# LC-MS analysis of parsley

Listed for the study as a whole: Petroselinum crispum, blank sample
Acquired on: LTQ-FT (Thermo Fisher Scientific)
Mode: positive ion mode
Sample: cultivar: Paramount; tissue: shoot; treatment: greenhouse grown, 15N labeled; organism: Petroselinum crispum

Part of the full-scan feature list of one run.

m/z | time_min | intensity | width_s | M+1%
526.2586 | 44.58 | 3.8e4 | 23 | -
207.1016 | 44.58 | 2.9e4 | 8 | 19
613.9643 | 44.58 | 2.8e4 | 13 | -
699.2656 | 44.61 | 4.5e4 | 31 | 44
650.0818 | 44.61 | 3.1e4 | 13 | -
480.4987 | 44.61 | 2.8e4 | 23 | -
736.7550 | 44.61 | 2.6e4 | 25 | -
690.7100 | 44.61 | 2.3e4 | 17 | -
734.3025 | 44.64 | 2.2e4 | 25 | 26
371.2094 | 44.68 | 4.4e4 | 11 | -
715.2754 | 44.68 | 3.6e4 | 19 | 39
416.2675 | 44.71 | 7.7e4 | 15 | 17
477.1820 | 44.71 | 2.4e4 | 14 | -
353.1990 | 44.74 | 9.0e4 | 15 | -
488.3069 | 44.74 | 7.0e4 | 18 | 24
727.2088 | 44.74 | 6.9e4 | 14 | 37
550.3260 | 44.74 | 3.7e4 | 14 | -
409.1655 | 44.74 | 3.4e4 | 15 | -
526.2396 | 44.74 | 2.8e4 | 8 | -
650.0551 | 44.74 | 2.6e4 | 8 | -
697.1622 | 44.77 | 6.1e4 | 14 | 30
611.2336 | 44.77 | 3.4e4 | 29 | 32
650.0670 | 44.77 | 2.8e4 | 16 | -
659.1830 | 44.80 | 3.4e4 | 16 | 30
639.2597 | 44.80 | 2.3e4 | 22 | 32
497.1139 | 44.84 | 6.2e4 | 14 | 23
401.1808 | 44.84 | 5.4e4 | 20 | 24
739.2046 | 44.84 | 3.9e4 | 18 | 39
1381.3450 | 44.84 | 2.3e4 | 14 | -
736.7415 | 44.84 | 2.2e4 | 20 | -
478.1559 | 44.87 | 9.7e4 | 18 | 21
677.1931 | 44.87 | 7.0e4 | 14 | 28
518.3540 | 44.90 | 7.9e4 | 16 | 31
373.2215 | 44.90 | 7.0e4 | 8 | -
633.2400 | 44.90 | 6.0e4 | 18 | 29
581.6402 | 44.90 | 3.2e4 | 16 | -
526.2480 | 44.90 | 3.1e4 | 32 | -
613.9522 | 44.90 | 2.3e4 | 22 | -
482.2601 | 44.94 | 4.2e4 | 24 | 20
183.0863 | 44.94 | 3.3e4 | 70 | -
